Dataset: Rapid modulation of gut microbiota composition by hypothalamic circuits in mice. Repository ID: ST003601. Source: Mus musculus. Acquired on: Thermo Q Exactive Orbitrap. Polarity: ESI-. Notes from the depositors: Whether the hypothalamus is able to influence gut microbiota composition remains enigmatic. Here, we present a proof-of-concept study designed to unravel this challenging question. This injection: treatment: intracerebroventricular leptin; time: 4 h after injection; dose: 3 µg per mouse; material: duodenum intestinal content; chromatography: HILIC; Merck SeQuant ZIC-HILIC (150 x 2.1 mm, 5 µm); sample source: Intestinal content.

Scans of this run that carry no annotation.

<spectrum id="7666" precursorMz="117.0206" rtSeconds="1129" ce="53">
<mz>69.9905 73.0297 91.9894 107.8542</mz>
<intensity>15 100 21 18</intensity>
</spectrum>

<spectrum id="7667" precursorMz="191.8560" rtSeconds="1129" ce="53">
<mz>61.9884 91.9914 145.8635 190.1346</mz>
<intensity>100 33 45 21</intensity>
</spectrum>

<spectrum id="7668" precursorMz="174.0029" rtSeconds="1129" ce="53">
<mz>52.0593 61.9592 61.9883 91.9938 139.0309</mz>
<intensity>11 11 100 13 14</intensity>
</spectrum>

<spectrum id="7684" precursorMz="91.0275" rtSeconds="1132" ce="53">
<mz>57.1483 65.0561</mz>
<intensity>93 100</intensity>
</spectrum>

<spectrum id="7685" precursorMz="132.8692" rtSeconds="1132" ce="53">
<mz>68.9959 71.0141 115.0053 132.8693</mz>
<intensity>83 36 33 100</intensity>
</spectrum>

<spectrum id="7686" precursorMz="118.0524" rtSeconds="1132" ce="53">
<mz>51.0070 54.9985 72.0095 74.0249 91.9894 106.0494</mz>
<intensity>40 47 78 89 100 55</intensity>
</spectrum>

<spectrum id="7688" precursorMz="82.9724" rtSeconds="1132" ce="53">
<mz>51.6689 62.9917 67.8149</mz>
<intensity>80 84 100</intensity>
</spectrum>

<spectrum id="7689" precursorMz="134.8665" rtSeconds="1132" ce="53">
<mz>57.9084 62.0803 65.0145 66.0100 89.0250 92.0262 134.8667</mz>
<intensity>7 8 43 14 27 100 33</intensity>
</spectrum>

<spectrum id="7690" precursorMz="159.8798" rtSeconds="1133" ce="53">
<mz>61.9884 129.9908 141.8696 159.8797</mz>
<intensity>100 14 24 26</intensity>
</spectrum>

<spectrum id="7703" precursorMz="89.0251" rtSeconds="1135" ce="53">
<mz>50.7003 61.0264 71.0139 89.0251</mz>
<intensity>2 2 4 100</intensity>
</spectrum>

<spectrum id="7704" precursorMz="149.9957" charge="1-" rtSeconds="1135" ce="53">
<mz>50.9221 57.5936 60.7710 66.9053 68.1095 70.4306 71.2234 75.8305 87.1447 87.7671 89.2651 113.3106 147.7534 149.9953</mz>
<intensity>81 83 73 78 73 77 73 82 86 87 100 78 79 89</intensity>
</spectrum>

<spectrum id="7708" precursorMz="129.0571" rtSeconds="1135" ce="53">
<mz>64.0321 64.9147 70.9478 84.9438 116.8569</mz>
<intensity>23 32 24 100 31</intensity>
</spectrum>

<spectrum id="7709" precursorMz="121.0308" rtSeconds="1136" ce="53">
<mz>54.9033 55.4806 77.6195 80.2463 91.9923 121.0312</mz>
<intensity>32 31 37 30 62 100</intensity>
</spectrum>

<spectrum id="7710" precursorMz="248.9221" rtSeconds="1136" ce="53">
<mz>56.6610 83.3172 91.9901 93.3096 119.6136 127.8241 152.7813</mz>
<intensity>50 48 100 52 63 54 52</intensity>
</spectrum>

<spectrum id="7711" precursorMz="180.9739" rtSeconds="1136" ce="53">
<mz>65.8945 92.0264 99.9357 119.0843 165.8600</mz>
<intensity>58 100 72 86 75</intensity>
</spectrum>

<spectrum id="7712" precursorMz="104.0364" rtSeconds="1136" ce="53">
<mz>70.1565 72.0091 77.5782 91.9919 95.5750</mz>
<intensity>86 100 80 89 79</intensity>
</spectrum>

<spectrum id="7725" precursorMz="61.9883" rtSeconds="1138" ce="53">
<mz>61.9884</mz>
<intensity>100</intensity>
</spectrum>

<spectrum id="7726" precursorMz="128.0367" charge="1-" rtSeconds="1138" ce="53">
<mz>63.4149 82.6285 91.9929 128.0368</mz>
<intensity>4 5 5 100</intensity>
</spectrum>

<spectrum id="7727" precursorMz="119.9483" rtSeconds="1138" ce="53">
<mz>61.9883 67.3361 69.2209 75.3191</mz>
<intensity>100 7 7 8</intensity>
</spectrum>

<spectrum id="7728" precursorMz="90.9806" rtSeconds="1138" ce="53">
<mz>54.5573 56.0947 56.3940 66.7248 67.6922 76.4924</mz>
<intensity>94 78 85 88 100 95</intensity>
</spectrum>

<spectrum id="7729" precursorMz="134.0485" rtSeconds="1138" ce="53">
<mz>56.9317 57.0689 68.9208 107.0378 111.0227 130.8573 134.0489</mz>
<intensity>15 15 19 45 20 18 100</intensity>
</spectrum>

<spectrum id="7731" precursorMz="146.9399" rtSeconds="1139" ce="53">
<mz>61.9883</mz>
<intensity>100</intensity>
</spectrum>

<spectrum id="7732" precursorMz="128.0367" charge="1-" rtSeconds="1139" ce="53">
<mz>62.0805 67.0413 67.0881 84.9439 91.9917 113.0260</mz>
<intensity>31 36 32 100 38 36</intensity>
</spectrum>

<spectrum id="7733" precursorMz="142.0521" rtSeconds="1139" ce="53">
<mz>51.0673 91.9896 114.8766 142.0525</mz>
<intensity>75 89 100 90</intensity>
</spectrum>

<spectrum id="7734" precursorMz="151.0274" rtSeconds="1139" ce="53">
<mz>69.9639 71.0510 91.9921 108.0218 151.0279</mz>
<intensity>51 43 71 100 63</intensity>
</spectrum>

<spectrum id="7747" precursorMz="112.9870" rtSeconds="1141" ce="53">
<mz>68.9959 112.9873</mz>
<intensity>100 5</intensity>
</spectrum>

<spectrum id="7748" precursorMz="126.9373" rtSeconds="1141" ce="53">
<mz>56.0263 82.9467 102.1176 119.0840</mz>
<intensity>12 100 12 13</intensity>
</spectrum>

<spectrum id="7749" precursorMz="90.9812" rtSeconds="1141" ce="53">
<mz>66.1970 68.5032 77.2275</mz>
<intensity>82 87 100</intensity>
</spectrum>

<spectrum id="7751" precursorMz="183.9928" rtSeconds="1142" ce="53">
<mz>57.9753 68.9959 69.9992 112.9868 113.9904 120.8706 158.0613</mz>
<intensity>8 100 52 14 17 11 11</intensity>
</spectrum>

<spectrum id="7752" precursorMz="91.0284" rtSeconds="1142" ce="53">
<mz>53.7365 62.7808 65.3524 67.2402 67.4250 72.9930</mz>
<intensity>62 71 70 59 77 100</intensity>
</spectrum>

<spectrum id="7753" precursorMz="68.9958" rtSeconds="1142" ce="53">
<mz>51.8473 52.7937 59.3734</mz>
<intensity>95 73 100</intensity>
</spectrum>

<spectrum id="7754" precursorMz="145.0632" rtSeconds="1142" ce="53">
<mz>51.7945 64.3472 72.7224 91.9925 92.5295 96.9447 130.1018</mz>
<intensity>40 42 49 100 42 47 52</intensity>
</spectrum>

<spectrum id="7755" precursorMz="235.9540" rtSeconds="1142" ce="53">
<mz>51.9172 54.7808 60.3216 60.6686 61.9884 70.8245 71.2108 71.7015 111.9940 144.6100</mz>
<intensity>8 9 10 9 100 9 9 9 13 10</intensity>
</spectrum>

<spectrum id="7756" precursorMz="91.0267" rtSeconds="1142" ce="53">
<mz>52.4000 54.8606</mz>
<intensity>74 100</intensity>
</spectrum>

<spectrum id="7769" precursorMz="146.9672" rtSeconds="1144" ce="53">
<mz>61.9883</mz>
<intensity>100</intensity>
</spectrum>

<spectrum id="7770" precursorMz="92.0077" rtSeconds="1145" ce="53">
<mz>50.0150 52.9723 55.9288 61.9294 63.9323 63.9883 64.9196 65.0882 66.0062 68.8789 72.0540 72.9723 74.0988 75.9609 79.8800 79.9287 82.0650 86.9908 88.0938 89.0956</mz>
<intensity>57 75 74 82 89 71 66 65 72 69 77 88 92 91 87 82 79 100 71 75</intensity>
</spectrum>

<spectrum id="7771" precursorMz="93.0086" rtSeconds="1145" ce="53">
<mz>57.9133 65.2337</mz>
<intensity>100 98</intensity>
</spectrum>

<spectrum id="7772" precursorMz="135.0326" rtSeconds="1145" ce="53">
<mz>52.0484 58.8964 59.0314 65.0145 66.0097 89.0252 92.0261 135.0326</mz>
<intensity>6 5 6 40 12 32 100 73</intensity>
</spectrum>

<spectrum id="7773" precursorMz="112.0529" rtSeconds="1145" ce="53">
<mz>66.0354 71.8938 91.9898 104.0989 112.0531</mz>
<intensity>6 7 11 7 100</intensity>
</spectrum>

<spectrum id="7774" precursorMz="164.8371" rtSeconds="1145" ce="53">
<mz>78.9597 79.8931 80.0957 91.9903 96.9614 147.9450 155.8933 164.8381</mz>
<intensity>48 25 20 46 26 26 23 100</intensity>
</spectrum>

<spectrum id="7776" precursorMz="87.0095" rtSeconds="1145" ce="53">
<mz>64.3262</mz>
<intensity>100</intensity>
</spectrum>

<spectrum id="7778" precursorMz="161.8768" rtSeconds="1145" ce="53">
<mz>76.2125 86.7430 91.9927 134.4068 143.8665 161.8780</mz>
<intensity>50 55 55 52 100 76</intensity>
</spectrum>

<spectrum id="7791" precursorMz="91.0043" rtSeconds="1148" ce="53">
<mz>53.8980 54.7876 57.6284 63.1793 63.2916 66.3207 75.2684 84.5176</mz>
<intensity>79 87 88 87 87 100 81 85</intensity>
</spectrum>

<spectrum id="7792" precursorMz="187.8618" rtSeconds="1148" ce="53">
<mz>61.9883 91.9916 141.8695 159.8800 187.8624</mz>
<intensity>100 2 60 33 4</intensity>
</spectrum>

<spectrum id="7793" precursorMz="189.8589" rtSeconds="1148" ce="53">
<mz>61.9883 109.1460 112.8747 113.0473 114.0769 120.1312 132.8283 143.8664 161.8770 189.8602</mz>
<intensity>100 2 2 3 3 3 3 70 42 4</intensity>
</spectrum>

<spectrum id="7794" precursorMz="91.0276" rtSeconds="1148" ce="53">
<mz>52.1627 52.5907 74.3228 75.6563</mz>
<intensity>100 85 100 91</intensity>
</spectrum>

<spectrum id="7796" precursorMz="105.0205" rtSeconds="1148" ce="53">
<mz>54.0032 56.2593 59.0138 67.4757 91.9925</mz>
<intensity>10 11 100 11 16</intensity>
</spectrum>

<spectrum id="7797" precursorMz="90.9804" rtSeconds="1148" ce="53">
<mz>58.0021 61.3315 64.2129 78.3652</mz>
<intensity>100 91 98 96</intensity>
</spectrum>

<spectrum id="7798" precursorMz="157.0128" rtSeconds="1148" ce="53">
<mz>60.4553 65.3368 89.0251 149.2917</mz>
<intensity>28 40 100 36</intensity>
</spectrum>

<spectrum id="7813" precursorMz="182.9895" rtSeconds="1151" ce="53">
<mz>68.9959 112.9871</mz>
<intensity>100 22</intensity>
</spectrum>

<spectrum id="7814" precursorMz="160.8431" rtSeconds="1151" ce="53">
<mz>75.8753 91.9917 112.8404 160.8434</mz>
<intensity>5 7 6 100</intensity>
</spectrum>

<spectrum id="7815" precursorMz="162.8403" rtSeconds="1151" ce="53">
<mz>52.0402 61.9883 70.0004 91.9924 153.1012 162.8408</mz>
<intensity>6 24 6 9 7 100</intensity>
</spectrum>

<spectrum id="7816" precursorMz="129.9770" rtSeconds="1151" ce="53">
<mz>61.9883 63.9175 70.0359 80.9760 88.0422 120.9726</mz>
<intensity>100 4 4 4 4 4</intensity>
</spectrum>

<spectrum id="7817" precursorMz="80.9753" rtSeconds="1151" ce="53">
<mz>56.2428 58.3835 70.0740 75.7107</mz>
<intensity>67 71 100 74</intensity>
</spectrum>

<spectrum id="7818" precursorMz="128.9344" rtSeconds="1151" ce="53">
<mz>51.1904 62.0342 84.9437 85.6862 86.5397 87.1354</mz>
<intensity>16 15 100 15 16 16</intensity>
</spectrum>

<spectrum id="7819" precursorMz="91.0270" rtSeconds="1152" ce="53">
<mz>53.9490 58.9743 64.9269 64.9889 77.9461 82.8755 82.9468</mz>
<intensity>81 95 66 92 92 100 91</intensity>
</spectrum>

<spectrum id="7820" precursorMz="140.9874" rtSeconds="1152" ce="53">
<mz>70.6139 74.4938 91.9914 99.2900 121.9068 126.9838</mz>
<intensity>58 68 100 67 68 67</intensity>
</spectrum>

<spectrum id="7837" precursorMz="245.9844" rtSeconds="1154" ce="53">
<mz>53.3344 61.9884 63.1670 70.6102 76.9072 103.5140 112.8143</mz>
<intensity>2 100 2 3 2 3 2</intensity>
</spectrum>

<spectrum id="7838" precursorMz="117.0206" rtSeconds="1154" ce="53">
<mz>68.8640 73.0296 87.3427 91.6443 91.9909 95.3291 117.0210</mz>
<intensity>19 100 14 16 23 15 26</intensity>
</spectrum>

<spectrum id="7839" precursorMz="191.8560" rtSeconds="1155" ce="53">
<mz>61.9884 91.9897 145.8637 163.8741</mz>
<intensity>100 19 63 29</intensity>
</spectrum>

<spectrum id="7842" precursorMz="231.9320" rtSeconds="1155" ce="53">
<mz>53.2786 55.2308 56.7532 61.9885 63.1713 81.2793 91.9899 96.4943 99.9268 170.3390 187.6084 188.4543 196.2550</mz>
<intensity>23 22 23 100 21 26 33 25 36 30 27 24 23</intensity>
</spectrum>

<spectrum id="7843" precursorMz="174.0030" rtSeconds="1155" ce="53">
<mz>61.9883 67.1487 69.2530 72.8703 106.3682 106.8097</mz>
<intensity>100 8 9 9 9 9</intensity>
</spectrum>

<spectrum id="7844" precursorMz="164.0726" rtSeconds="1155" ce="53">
<mz>77.9761 91.9916 96.0300 136.8675</mz>
<intensity>79 100 73 76</intensity>
</spectrum>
